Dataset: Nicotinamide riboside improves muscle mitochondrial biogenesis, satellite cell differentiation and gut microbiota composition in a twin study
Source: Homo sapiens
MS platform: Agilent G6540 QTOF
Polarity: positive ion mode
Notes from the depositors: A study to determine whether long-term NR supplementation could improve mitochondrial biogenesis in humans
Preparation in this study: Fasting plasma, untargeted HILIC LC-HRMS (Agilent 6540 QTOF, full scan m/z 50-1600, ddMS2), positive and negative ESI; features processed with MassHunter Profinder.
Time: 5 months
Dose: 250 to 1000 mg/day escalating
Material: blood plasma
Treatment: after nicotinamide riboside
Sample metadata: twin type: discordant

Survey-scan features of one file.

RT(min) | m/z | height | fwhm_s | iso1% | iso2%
11.04 | 665.463 | 5.4e2 | 5 | - | -
11.04 | 230.174 | 4.8e2 | 7 | - | -
11.04 | 196.125 | 4.2e2 | 9 | - | -
11.05 | 372.349 | 5.7e2 | 10 | - | -
11.05 | 149.023 | 4.3e2 | 13 | - | -
11.05 | 319.284 | 4.2e2 | 9 | - | -
11.06 | 378.322 | 8.2e2 | 8 | - | -
11.06 | 566.571 | 5.1e2 | 6 | - | -
11.06 | 252.123 | 4.3e2 | 4 | - | -
11.06 | 322.282 | 4.2e2 | 5 | - | -
11.06 | 306.279 | 3.9e2 | 11 | - | -
11.07 | 604.384 | 1.6e3 | 16 | 45 | -
11.08 | 429.340 | 5.1e2 | 16 | - | -
11.09 | 300.203 | 6.3e2 | 34 | - | -
11.09 | 672.527 | 5.7e2 | 24 | - | -
11.09 | 112.040 | 5.4e2 | 15 | - | -
11.09 | 298.047 | 4.4e2 | 5 | - | -
11.09 | 283.179 | 4.2e2 | 4 | - | -
11.10 | 311.186 | 6.0e2 | 10 | - | -
11.10 | 484.406 | 5.3e2 | 4 | - | -
11.10 | 235.132 | 4.7e2 | 5 | - | -
11.10 | 255.202 | 3.9e2 | 6 | - | -
11.11 | 333.299 | 8.7e2 | 26 | - | -
11.11 | 213.145 | 6.8e2 | 7 | - | -
11.11 | 309.299 | 6.1e2 | 4 | - | -
11.11 | 547.398 | 6.0e2 | 32 | - | -
11.11 | 711.211 | 4.2e2 | 10 | - | -
11.11 | 432.280 | 3.8e2 | 4 | - | -
11.12 | 297.245 | 4.7e2 | 10 | - | -
11.12 | 645.494 | 4.6e2 | 23 | - | -
11.12 | 322.287 | 3.9e2 | 4 | - | -
11.12 | 114.054 | 3.8e2 | 7 | - | -
11.13 | 162.127 | 5.5e2 | 4 | - | -
11.13 | 347.314 | 5.4e2 | 13 | - | -
11.13 | 300.201 | 4.3e2 | 7 | - | -
11.13 | 267.170 | 4.0e2 | 8 | - | -
11.14 | 213.195 | 4.0e2 | 12 | - | -
11.15 | 363.310 | 1.0e3 | 13 | - | -
11.15 | 172.170 | 6.0e2 | 7 | - | -
11.16 | 239.082 | 1.2e3 | 15 | - | -
11.16 | 251.185 | 5.9e2 | 8 | - | -
11.16 | 454.372 | 5.8e2 | 23 | - | -
11.16 | 256.174 | 4.6e2 | 7 | - | -
11.16 | 165.111 | 4.3e2 | 6 | - | -
11.16 | 242.149 | 4.2e2 | 4 | - | -
11.16 | 147.055 | 4.1e2 | 6 | - | -
11.16 | 703.533 | 4.1e2 | 9 | - | -
11.17 | 408.330 | 5.2e2 | 4 | - | -
11.17 | 716.549 | 4.5e2 | 14 | - | -
11.18 | 211.169 | 6.0e2 | 7 | - | -
11.18 | 89.060 | 5.6e2 | 18 | - | -
11.18 | 290.285 | 5.5e2 | 14 | - | -
11.18 | 572.454 | 4.5e2 | 12 | - | -
11.18 | 421.351 | 4.2e2 | 5 | - | -
11.18 | 367.375 | 4.0e2 | 8 | - | -
11.18 | 172.133 | 3.9e2 | 7 | - | -
11.19 | 152.118 | 7.1e2 | 7 | - | -
11.19 | 156.101 | 5.1e2 | 5 | - | -
11.19 | 356.076 | 4.6e2 | 6 | - | -
11.20 | 378.325 | 9.5e2 | 15 | 31 | -
11.20 | 688.518 | 6.3e2 | 5 | 46 | -
11.20 | 298.045 | 4.3e2 | 6 | - | -
11.20 | 280.240 | 4.2e2 | 7 | - | -
11.21 | 227.175 | 1.3e3 | 15 | - | -
11.21 | 256.263 | 8.0e2 | 10 | - | -
11.21 | 133.075 | 6.6e2 | 7 | - | -
11.21 | 279.159 | 6.4e2 | 7 | - | -
11.21 | 659.511 | 4.4e2 | 20 | - | -
11.21 | 423.352 | 4.3e2 | 13 | - | -
11.22 | 676.678 | 6.0e2 | 17 | - | -
11.22 | 216.195 | 4.9e2 | 15 | - | -
11.22 | 183.104 | 4.3e2 | 5 | - | -
11.23 | 337.326 | 8.5e2 | 8 | - | -
11.23 | 92.933 | 5.5e2 | 6 | - | -
11.23 | 410.349 | 4.8e2 | 18 | - | -
11.23 | 138.056 | 4.7e2 | 7 | - | -
11.23 | 255.207 | 4.3e2 | 6 | - | -
11.23 | 484.406 | 4.0e2 | 6 | - | -
11.23 | 288.252 | 3.9e2 | 13 | - | -
11.24 | 199.131 | 9.5e2 | 18 | - | -
11.24 | 566.570 | 5.0e2 | 18 | - | -
11.24 | 760.579 | 4.8e2 | 16 | - | -
11.24 | 349.296 | 4.0e2 | 9 | - | -
11.25 | 229.199 | 1.1e3 | 24 | - | -
11.25 | 208.169 | 6.1e2 | 31 | - | -
11.25 | 149.071 | 5.0e2 | 4 | - | -
11.25 | 138.102 | 4.8e2 | 20 | - | -
11.25 | 306.278 | 4.3e2 | 9 | - | -
11.25 | 440.379 | 4.3e2 | 7 | - | -
11.25 | 396.331 | 4.2e2 | 5 | - | -
11.25 | 147.091 | 4.1e2 | 6 | - | -
11.26 | 114.091 | 9.9e2 | 13 | - | -
11.26 | 152.101 | 3.9e2 | 8 | - | -
11.26 | 295.226 | 3.8e2 | 9 | - | -
11.27 | 226.180 | 2.1e3 | 68 | - | -
11.27 | 322.284 | 7.3e2 | 12 | - | -
11.27 | 422.348 | 6.8e2 | 18 | - | -
11.27 | 153.139 | 5.9e2 | 4 | - | -
11.28 | 230.177 | 6.2e2 | 13 | - | -
11.28 | 256.227 | 5.0e2 | 13 | - | -
11.28 | 319.288 | 4.7e2 | 7 | - | -
11.29 | 381.340 | 9.9e2 | 10 | - | -
11.29 | 365.345 | 7.9e2 | 15 | - | -
11.29 | 372.346 | 6.5e2 | 16 | - | -
11.29 | 196.128 | 4.4e2 | 6 | - | -
11.29 | 114.055 | 4.0e2 | 6 | - | -
11.29 | 300.289 | 3.8e2 | 7 | - | -
11.30 | 234.096 | 8.5e2 | 16 | - | -
11.30 | 213.196 | 7.6e2 | 8 | - | -
11.30 | 209.163 | 7.2e2 | 16 | - | -
11.30 | 157.169 | 5.8e2 | 5 | - | -
11.30 | 268.226 | 4.9e2 | 6 | - | -
11.30 | 272.185 | 4.5e2 | 4 | - | -
11.30 | 244.263 | 4.1e2 | 6 | - | -
11.31 | 758.569 | 7.9e2 | 19 | - | -
11.31 | 62.929 | 7.7e2 | 7 | - | -
11.31 | 429.339 | 7.2e2 | 18 | - | -
11.31 | 334.309 | 6.8e2 | 25 | - | -
11.31 | 199.180 | 5.8e2 | 10 | - | -
11.31 | 283.177 | 5.2e2 | 4 | - | -
11.31 | 228.229 | 4.9e2 | 20 | - | -
11.31 | 169.086 | 4.9e2 | 6 | - | -
11.31 | 782.567 | 4.8e2 | 12 | - | -
11.31 | 294.250 | 4.7e2 | 14 | - | -
11.31 | 164.144 | 4.5e2 | 13 | - | -
11.32 | 702.535 | 8.1e2 | 13 | - | -
11.32 | 251.154 | 6.6e2 | 5 | - | -
11.32 | 167.154 | 3.9e2 | 18 | - | -
11.33 | 243.207 | 7.4e2 | 17 | - | -
11.34 | 322.283 | 9.5e2 | 7 | - | -
11.34 | 542.432 | 5.9e2 | 16 | - | -
11.34 | 251.185 | 5.9e2 | 4 | - | -
11.34 | 183.100 | 5.2e2 | 6 | - | -
11.34 | 498.418 | 3.8e2 | 4 | - | -
11.35 | 229.197 | 9.4e2 | 5 | - | -
11.35 | 703.538 | 5.0e2 | 11 | - | -
11.35 | 196.127 | 4.4e2 | 9 | - | -
11.36 | 245.194 | 6.2e2 | 10 | - | -
11.36 | 147.983 | 6.0e2 | 24 | - | -
11.36 | 784.583 | 4.3e2 | 4 | - | -
11.36 | 759.570 | 4.1e2 | 17 | - | -
11.36 | 672.519 | 3.8e2 | 4 | - | -
11.37 | 216.195 | 7.3e2 | 10 | - | -
11.37 | 89.060 | 6.5e2 | 6 | - | -
11.37 | 289.293 | 6.0e2 | 30 | - | -
11.37 | 147.091 | 5.0e2 | 5 | - | -
11.37 | 124.039 | 4.5e2 | 7 | - | -
11.39 | 313.330 | 5.5e2 | 18 | - | -
11.39 | 170.153 | 4.6e2 | 6 | - | -
11.39 | 369.344 | 4.1e2 | 5 | - | -
11.40 | 344.228 | 6.5e2 | 7 | - | -
11.40 | 327.203 | 4.0e2 | 21 | - | -
11.41 | 199.128 | 1.0e3 | 20 | - | -
11.41 | 352.316 | 4.8e2 | 5 | - | -
11.41 | 242.174 | 4.6e2 | 5 | - | -
11.42 | 378.324 | 9.0e2 | 7 | - | -
11.42 | 131.162 | 6.0e2 | 16 | - | -
11.42 | 107.070 | 5.1e2 | 21 | - | -
11.42 | 508.545 | 4.3e2 | 12 | - | -
11.42 | 408.330 | 4.0e2 | 7 | - | -
11.43 | 72.044 | 7.8e2 | 6 | - | -
11.43 | 152.117 | 7.3e2 | 4 | - | -
11.43 | 138.098 | 6.5e2 | 6 | - | -
11.43 | 255.206 | 5.8e2 | 16 | - | -
11.43 | 225.125 | 5.8e2 | 15 | - | -
11.43 | 172.098 | 4.2e2 | 11 | - | -
11.43 | 350.290 | 3.9e2 | 4 | - | -
11.44 | 440.378 | 6.5e2 | 7 | - | -
11.44 | 227.210 | 4.6e2 | 14 | - | -
11.44 | 156.138 | 4.2e2 | 10 | - | -
11.44 | 135.055 | 3.9e2 | 10 | - | -
11.45 | 333.300 | 9.9e2 | 58 | - | -
11.45 | 347.318 | 7.5e2 | 6 | - | -
11.45 | 224.129 | 6.6e2 | 19 | - | -
11.45 | 251.155 | 6.3e2 | 6 | - | -
11.45 | 422.344 | 4.8e2 | 7 | - | -
11.45 | 356.078 | 4.7e2 | 7 | - | -
11.45 | 212.117 | 4.2e2 | 7 | - | -
11.45 | 341.356 | 4.2e2 | 5 | - | -
11.45 | 408.332 | 4.1e2 | 10 | - | -
11.46 | 128.143 | 3.9e2 | 6 | - | -
11.46 | 283.281 | 3.8e2 | 10 | - | -
11.47 | 322.287 | 8.5e2 | 4 | - | -
11.47 | 283.175 | 5.5e2 | 8 | - | -
11.48 | 254.212 | 5.5e2 | 13 | - | -
11.49 | 285.299 | 1.3e3 | 24 | - | -
11.49 | 213.144 | 7.6e2 | 9 | - | -
11.49 | 134.096 | 7.5e2 | 13 | - | -
11.49 | 354.335 | 7.2e2 | 13 | - | -
11.49 | 89.060 | 7.0e2 | 10 | - | -
11.49 | 121.088 | 4.8e2 | 7 | - | -
11.49 | 708.508 | 3.8e2 | 41 | - | -
11.50 | 366.372 | 1.2e3 | 4 | - | -
11.50 | 410.348 | 8.4e2 | 8 | - | -
11.50 | 111.056 | 6.0e2 | 15 | - | -
11.50 | 243.132 | 4.8e2 | 6 | - | -
11.50 | 288.253 | 4.7e2 | 9 | - | -
11.51 | 114.055 | 8.1e2 | 9 | - | -
11.51 | 243.135 | 7.4e2 | 40 | - | -
11.51 | 364.306 | 6.5e2 | 7 | - | -
11.51 | 746.561 | 4.4e2 | 37 | - | -
11.51 | 311.225 | 4.3e2 | 4 | - | -
11.52 | 156.139 | 4.4e2 | 10 | - | -
11.52 | 716.547 | 3.9e2 | 17 | - | -
11.53 | 351.329 | 1.0e3 | 51 | - | -
11.53 | 396.329 | 5.8e2 | 7 | - | -
11.53 | 272.257 | 4.9e2 | 13 | - | -
11.53 | 528.426 | 4.0e2 | 8 | - | -
11.54 | 229.200 | 1.0e3 | 7 | - | -
11.54 | 171.150 | 6.1e2 | 15 | - | -
11.54 | 110.060 | 4.5e2 | 9 | - | -
11.54 | 239.208 | 4.3e2 | 5 | - | -
11.55 | 277.200 | 9.0e2 | 13 | - | -
11.55 | 234.099 | 6.1e2 | 6 | - | -
11.55 | 72.044 | 5.7e2 | 7 | - | -
11.55 | 214.252 | 5.1e2 | 4 | - | -
11.55 | 211.090 | 4.1e2 | 5 | - | -
11.55 | 133.104 | 4.1e2 | 4 | - | -
11.55 | 196.127 | 4.1e2 | 4 | - | -
11.55 | 169.087 | 3.9e2 | 8 | - | -
11.56 | 226.123 | 6.0e2 | 15 | - | -
11.56 | 396.356 | 5.2e2 | 7 | - | -
11.56 | 164.143 | 4.1e2 | 10 | - | -
11.57 | 432.284 | 5.3e2 | 2 | - | -
11.57 | 242.219 | 4.9e2 | 10 | - | -
11.57 | 272.222 | 4.6e2 | 7 | - | -
11.57 | 406.201 | 4.4e2 | 8 | - | -
11.57 | 297.242 | 4.3e2 | 23 | - | -
11.58 | 211.143 | 5.4e2 | 6 | - | -
11.58 | 383.399 | 5.3e2 | 32 | - | -
11.59 | 394.165 | 8.3e2 | 27 | - | -
11.59 | 645.496 | 4.7e2 | 11 | - | -
11.59 | 150.075 | 4.0e2 | 15 | - | -
11.60 | 138.101 | 5.6e2 | 12 | - | -
11.60 | 498.407 | 4.1e2 | 4 | - | -
11.61 | 352.321 | 5.7e2 | 16 | - | -
11.61 | 147.091 | 4.8e2 | 10 | - | -
11.62 | 334.307 | 5.6e2 | 10 | - | -
11.62 | 547.400 | 5.0e2 | 9 | - | -
11.62 | 133.080 | 4.6e2 | 5 | - | -
11.62 | 312.159 | 4.1e2 | 20 | - | -
11.62 | 572.453 | 4.1e2 | 13 | - | -
11.62 | 140.127 | 4.0e2 | 7 | - | -
11.63 | 159.158 | 1.2e3 | 12 | - | -
11.63 | 306.278 | 6.5e2 | 6 | - | -
11.63 | 325.203 | 6.4e2 | 4 | - | -
11.63 | 74.096 | 4.7e2 | 11 | - | -
11.63 | 167.116 | 4.2e2 | 10 | - | -
11.64 | 208.168 | 6.1e2 | 17 | - | -
11.64 | 256.226 | 5.8e2 | 12 | - | -
11.64 | 356.078 | 4.8e2 | 9 | - | -
11.64 | 508.544 | 4.0e2 | 7 | - | -
11.64 | 343.294 | 3.9e2 | 7 | - | -
11.65 | 313.329 | 5.8e2 | 6 | - | -
11.65 | 396.331 | 4.0e2 | 10 | - | -
11.66 | 227.172 | 1.8e3 | 38 | - | -
11.66 | 251.187 | 6.6e2 | 20 | - | -
11.66 | 141.101 | 6.6e2 | 18 | - | -
11.66 | 123.055 | 6.3e2 | 6 | - | -
11.66 | 181.169 | 5.9e2 | 27 | - | -
11.66 | 563.464 | 5.9e2 | 8 | - | -
11.66 | 241.173 | 3.9e2 | 6 | - | -
11.67 | 133.076 | 6.9e2 | 34 | - | -
11.67 | 290.287 | 4.9e2 | 12 | - | -
11.67 | 349.292 | 3.8e2 | 10 | - | -
11.68 | 213.142 | 6.8e2 | 10 | - | -
11.68 | 440.380 | 6.6e2 | 29 | - | -
11.68 | 211.170 | 5.2e2 | 18 | - | -
11.68 | 121.087 | 4.4e2 | 5 | - | -
11.69 | 149.023 | 4.0e2 | 6 | - | -
11.70 | 139.050 | 9.7e2 | 17 | - | -
11.70 | 283.281 | 5.2e2 | 5 | - | -
11.70 | 206.139 | 5.1e2 | 4 | - | -
11.70 | 429.340 | 4.8e2 | 15 | - | -
11.71 | 711.208 | 4.9e2 | 5 | - | -
11.71 | 169.133 | 4.7e2 | 12 | - | -
11.71 | 392.343 | 3.8e2 | 7 | - | -
11.72 | 541.450 | 1.0e3 | 48 | - | -
11.72 | 316.322 | 6.3e2 | 10 | - | -
11.72 | 144.138 | 5.5e2 | 18 | - | -
11.72 | 280.238 | 4.4e2 | 20 | - | -
11.72 | 169.088 | 4.1e2 | 7 | - | -
11.73 | 251.156 | 6.0e2 | 4 | - | -
11.73 | 279.158 | 5.8e2 | 12 | - | -
11.73 | 528.436 | 4.3e2 | 9 | - | -
11.73 | 306.280 | 3.8e2 | 6 | - | -
11.74 | 92.933 | 8.3e2 | 7 | - | -
11.74 | 372.347 | 6.5e2 | 26 | - | -
11.74 | 283.172 | 5.5e2 | 7 | - | -
11.74 | 218.078 | 5.2e2 | 14 | - | -
11.74 | 235.134 | 4.2e2 | 12 | - | -
11.74 | 645.500 | 3.9e2 | 3 | - | -
11.75 | 344.228 | 5.9e2 | 7 | - | -
11.75 | 566.571 | 5.6e2 | 20 | - | -
11.75 | 716.554 | 5.5e2 | 25 | - | -
11.75 | 208.135 | 5.3e2 | 16 | - | -
11.75 | 199.181 | 5.2e2 | 5 | - | -
11.75 | 319.289 | 4.7e2 | 8 | - | -
11.75 | 300.289 | 4.1e2 | 7 | - | -
11.75 | 311.187 | 3.9e2 | 10 | - | -
11.76 | 364.306 | 5.5e2 | 11 | - | -
11.76 | 239.208 | 5.1e2 | 9 | - | -
11.76 | 454.371 | 4.8e2 | 6 | - | -
11.76 | 172.132 | 4.4e2 | 18 | - | -
11.77 | 251.184 | 9.0e2 | 2 | - | -
11.77 | 150.075 | 6.2e2 | 2 | - | -
11.77 | 170.117 | 5.9e2 | 5 | - | -
11.77 | 542.433 | 5.3e2 | 11 | - | -
11.77 | 318.026 | 4.7e2 | 9 | - | -
11.77 | 180.102 | 4.1e2 | 9 | - | -
11.77 | 400.305 | 4.1e2 | 12 | - | -
11.78 | 199.130 | 1.2e3 | 29 | - | -
11.78 | 230.175 | 7.3e2 | 12 | - | -
11.78 | 213.145 | 7.3e2 | 6 | - | -
11.78 | 138.102 | 5.3e2 | 8 | - | -
11.78 | 484.387 | 5.2e2 | 6 | - | -
11.78 | 288.253 | 4.6e2 | 16 | - | -
11.79 | 213.196 | 8.4e2 | 31 | - | -
11.79 | 244.263 | 4.9e2 | 43 | - | -
11.80 | 290.283 | 5.9e2 | 13 | - | -
11.80 | 228.232 | 5.7e2 | 7 | - | -
11.80 | 496.335 | 4.4e2 | 9 | - | -
11.80 | 200.162 | 3.9e2 | 5 | - | -
11.81 | 300.202 | 7.5e2 | 10 | - | -
11.81 | 262.253 | 7.4e2 | 13 | - | -
11.81 | 312.156 | 5.2e2 | 5 | - | -
11.81 | 298.047 | 4.7e2 | 4 | - | -
11.81 | 184.145 | 4.7e2 | 16 | - | -
11.81 | 676.684 | 4.1e2 | 7 | - | -
11.82 | 107.070 | 5.5e2 | 15 | - | -
11.82 | 708.510 | 5.4e2 | 8 | - | -
11.82 | 382.332 | 4.0e2 | 9 | - | -
11.83 | 410.348 | 7.6e2 | 16 | - | -
11.83 | 125.071 | 5.9e2 | 4 | - | -
11.83 | 379.315 | 5.2e2 | 11 | - | -
11.83 | 629.501 | 5.1e2 | 21 | - | -
11.83 | 223.988 | 4.0e2 | 12 | - | -
11.84 | 334.309 | 7.7e2 | 17 | - | -
11.85 | 462.317 | 5.6e2 | 4 | - | -
11.85 | 454.377 | 5.0e2 | 11 | - | -
11.86 | 208.170 | 5.0e2 | 15 | - | -
11.86 | 225.122 | 4.0e2 | 7 | - | -
11.87 | 200.165 | 6.5e2 | 23 | - | -
11.87 | 227.213 | 5.8e2 | 3 | - | -
11.87 | 226.122 | 5.7e2 | 15 | - | -
11.87 | 290.289 | 5.4e2 | 4 | - | -
11.87 | 306.278 | 4.2e2 | 5 | - | -
11.88 | 422.350 | 6.5e2 | 16 | - | -
11.88 | 283.175 | 6.3e2 | 19 | - | -
11.88 | 92.933 | 4.9e2 | 15 | - | -
11.88 | 169.086 | 4.3e2 | 9 | - | -
11.88 | 336.275 | 3.9e2 | 9 | - | -
11.88 | 229.121 | 3.8e2 | 6 | - | -
11.89 | 365.345 | 7.7e2 | 4 | - | -
11.89 | 251.156 | 6.2e2 | 15 | - | -
11.89 | 89.060 | 6.0e2 | 7 | - | -
11.89 | 206.138 | 4.5e2 | 4 | - | -
11.90 | 322.285 | 9.0e2 | 30 | - | -
11.90 | 313.329 | 5.3e2 | 10 | - | -
11.90 | 325.200 | 4.6e2 | 5 | - | -
11.91 | 110.060 | 5.6e2 | 7 | - | -
11.91 | 128.070 | 4.1e2 | 4 | - | -
11.91 | 356.075 | 4.0e2 | 22 | - | -
11.91 | 216.159 | 4.0e2 | 10 | - | -
11.91 | 279.162 | 3.8e2 | 4 | - | -
11.92 | 209.162 | 7.5e2 | 23 | - | -
11.92 | 312.160 | 5.6e2 | 12 | - | -
11.92 | 367.376 | 5.1e2 | 6 | - | -
11.92 | 295.224 | 4.9e2 | 6 | - | -
11.92 | 297.241 | 4.9e2 | 11 | - | -
11.92 | 484.383 | 4.3e2 | 6 | - | -
11.92 | 283.279 | 4.2e2 | 8 | - | -
11.94 | 227.172 | 1.9e3 | 9 | - | -
11.94 | 257.221 | 8.6e2 | 7 | - | -
11.94 | 354.335 | 6.3e2 | 21 | - | -
11.94 | 116.070 | 5.3e2 | 7 | - | -
11.94 | 484.404 | 4.7e2 | 12 | - | -
11.94 | 256.228 | 4.3e2 | 13 | - | -
11.95 | 256.174 | 6.4e2 | 24 | - | -
11.95 | 396.354 | 6.2e2 | 15 | - | -
11.95 | 340.261 | 3.8e2 | 7 | - | -
11.96 | 235.133 | 5.6e2 | 16 | - | -
11.96 | 252.161 | 3.9e2 | 6 | - | -
11.96 | 147.091 | 3.9e2 | 9 | - | -
11.96 | 223.988 | 3.8e2 | 13 | - | -
11.97 | 172.169 | 6.4e2 | 22 | - | -
11.97 | 344.228 | 5.9e2 | 20 | - | -
11.97 | 318.025 | 4.1e2 | 9 | - | -
11.99 | 141.100 | 4.6e2 | 16 | - | -
11.99 | 421.351 | 4.5e2 | 9 | - | -
11.99 | 299.308 | 4.4e2 | 7 | - | -
11.99 | 252.207 | 4.4e2 | 6 | - | -
11.99 | 166.124 | 3.8e2 | 9 | - | -
11.99 | 144.138 | 3.8e2 | 5 | - | -
12.00 | 237.231 | 7.9e2 | 12 | - | -
12.01 | 289.292 | 6.3e2 | 15 | - | -
12.01 | 498.400 | 5.3e2 | 17 | - | -
12.02 | 378.325 | 1.1e3 | 20 | 34 | -
12.02 | 309.297 | 1.0e3 | 3 | - | -
12.02 | 138.103 | 5.2e2 | 8 | - | -
